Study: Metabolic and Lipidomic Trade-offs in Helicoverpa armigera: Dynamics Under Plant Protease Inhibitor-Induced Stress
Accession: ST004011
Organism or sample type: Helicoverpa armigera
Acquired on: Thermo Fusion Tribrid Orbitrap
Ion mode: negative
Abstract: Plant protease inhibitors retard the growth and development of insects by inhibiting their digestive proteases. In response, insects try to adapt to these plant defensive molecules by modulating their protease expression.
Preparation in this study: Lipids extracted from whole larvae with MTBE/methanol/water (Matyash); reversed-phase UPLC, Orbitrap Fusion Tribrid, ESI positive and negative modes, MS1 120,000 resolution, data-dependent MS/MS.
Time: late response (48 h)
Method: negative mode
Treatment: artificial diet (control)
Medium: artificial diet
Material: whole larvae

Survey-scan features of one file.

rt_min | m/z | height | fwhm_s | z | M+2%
6.89 | 663.157 | 1.3e4 | 14 | - | -
6.89 | 504.346 | 1.2e4 | 11 | - | -
6.89 | 831.258 | 1.2e4 | 14 | - | -
6.89 | 235.926 | 1.0e4 | 73 | - | -
6.89 | 899.245 | 1.0e4 | 18 | - | -
6.92 | 594.396 | 6.3e4 | 11 | 1 | -
6.92 | 361.163 | 5.6e4 | 27 | 1 | -
6.92 | 583.401 | 4.5e4 | 12 | 1 | -
6.92 | 619.458 | 3.2e4 | 48 | 1 | -
6.92 | 433.113 | 3.2e4 | 12 | - | -
6.92 | 377.273 | 3.2e4 | 41 | - | -
6.92 | 423.146 | 2.8e4 | 12 | - | -
6.92 | 525.380 | 2.4e4 | 20 | 1 | -
6.92 | 431.112 | 2.2e4 | 12 | - | -
6.92 | 384.161 | 2.1e4 | 16 | - | -
6.92 | 427.114 | 2.0e4 | 11 | - | -
6.92 | 507.876 | 1.6e4 | 100 | - | -
6.92 | 611.490 | 1.5e4 | 50 | 1 | -
6.92 | 465.358 | 1.5e4 | 18 | - | -
6.92 | 376.129 | 1.4e4 | 9 | - | -
6.92 | 474.286 | 1.3e4 | 37 | - | -
6.92 | 527.183 | 1.3e4 | 14 | - | -
6.92 | 459.195 | 1.2e4 | 12 | - | -
6.92 | 709.490 | 9.8e3 | 14 | - | -
6.95 | 615.331 | 5.1e4 | 12 | 1 | -
6.95 | 599.395 | 4.3e4 | 16 | 1 | -
6.95 | 642.350 | 2.6e4 | 11 | 1 | -
6.95 | 301.238 | 2.2e4 | 20 | - | -
6.95 | 943.472 | 2.1e4 | 50 | 1 | -
6.95 | 353.270 | 1.7e4 | 14 | - | -
6.95 | 323.220 | 1.3e4 | 12 | - | -
6.95 | 693.347 | 1.3e4 | 25 | - | -
6.95 | 310.174 | 1.1e4 | 50 | - | -
6.95 | 429.151 | 1.0e4 | 34 | - | -
6.98 | 371.153 | 5.6e4 | 16 | 1 | -
6.98 | 1011.459 | 1.4e4 | 29 | - | -
6.98 | 449.364 | 1.4e4 | 20 | - | -
6.98 | 257.052 | 1.2e4 | 34 | - | -
7.01 | 459.348 | 2.1e4 | 12 | - | -
7.01 | 668.392 | 1.1e4 | 9 | - | -
7.04 | 238.932 | 4.5e4 | 108 | - | -
7.04 | 508.341 | 3.3e4 | 16 | 1 | -
7.04 | 439.888 | 1.9e4 | 121 | 3 | -
7.04 | 522.915 | 1.6e4 | 139 | - | -
7.07 | 636.407 | 5.0e4 | 9 | 1 | -
7.07 | 875.532 | 4.7e4 | 12 | 1 | 22
7.07 | 620.411 | 2.0e4 | 7 | - | -
7.10 | 873.516 | 2.5e4 | 12 | 1 | -
7.10 | 481.332 | 1.7e4 | 21 | 1 | -
7.10 | 383.317 | 1.5e4 | 16 | - | -
7.10 | 533.234 | 1.3e4 | 18 | - | -
7.13 | 349.236 | 3.7e4 | 21 | 1 | -
7.13 | 385.939 | 3.7e4 | 133 | - | -
7.13 | 299.919 | 3.5e4 | 12 | - | -
7.13 | 473.283 | 3.5e4 | 45 | - | -
7.13 | 596.393 | 3.4e4 | 14 | - | -
7.13 | 859.537 | 2.7e4 | 9 | 1 | -
7.13 | 905.542 | 2.4e4 | 11 | 1 | -
7.13 | 651.375 | 2.0e4 | 11 | - | -
7.13 | 485.210 | 1.3e4 | 28 | - | -
7.13 | 895.513 | 1.3e4 | 11 | 1 | -
7.13 | 1006.647 | 1.2e4 | 12 | 1 | -
7.13 | 583.458 | 1.2e4 | 21 | - | -
7.13 | 729.516 | 1.1e4 | 45 | - | -
7.13 | 608.152 | 1.0e4 | 16 | - | -
7.13 | 945.573 | 1.0e4 | 7 | - | -
7.13 | 689.173 | 1.0e4 | 36 | - | -
7.16 | 563.505 | 6.7e4 | 9 | 1 | -
7.16 | 265.148 | 6.0e4 | 16 | 1 | -
7.16 | 536.372 | 5.5e4 | 11 | 1 | -
7.16 | 468.182 | 4.3e4 | 12 | 1 | -
7.16 | 860.566 | 3.9e4 | 18 | 1 | -
7.16 | 456.129 | 3.3e4 | 14 | - | -
7.16 | 457.127 | 3.1e4 | 14 | - | -
7.16 | 455.102 | 3.0e4 | 57 | - | -
7.16 | 329.152 | 2.7e4 | 12 | - | -
7.16 | 325.184 | 2.6e4 | 20 | - | -
7.16 | 458.130 | 2.2e4 | 14 | - | -
7.16 | 407.177 | 2.2e4 | 18 | - | -
7.16 | 339.200 | 1.9e4 | 36 | - | -
7.16 | 410.177 | 1.8e4 | 11 | - | -
7.16 | 536.170 | 1.8e4 | 12 | - | -
7.16 | 505.336 | 1.7e4 | 30 | - | -
7.16 | 553.198 | 1.4e4 | 28 | - | -
7.16 | 757.548 | 1.4e4 | 21 | - | -
7.16 | 540.164 | 1.1e4 | 12 | - | -
7.16 | 318.952 | 1.1e4 | 37 | - | -
7.16 | 395.202 | 1.1e4 | 7 | - | -
7.16 | 297.153 | 1.1e4 | 21 | - | -
7.16 | 621.186 | 1.0e4 | 32 | - | -
7.16 | 416.143 | 9.8e3 | 11 | - | -
7.19 | 646.427 | 6.7e4 | 11 | 1 | -
7.19 | 309.171 | 4.7e4 | 81 | - | -
7.19 | 459.128 | 4.3e4 | 14 | 1 | 55
7.19 | 379.179 | 3.1e4 | 14 | 1 | -
7.19 | 311.169 | 2.7e4 | 20 | - | -
7.19 | 453.130 | 2.6e4 | 16 | 1 | 70
7.19 | 755.532 | 2.6e4 | 59 | 1 | -
7.19 | 467.320 | 1.8e4 | 9 | - | -
7.19 | 343.995 | 1.7e4 | 451 | - | -
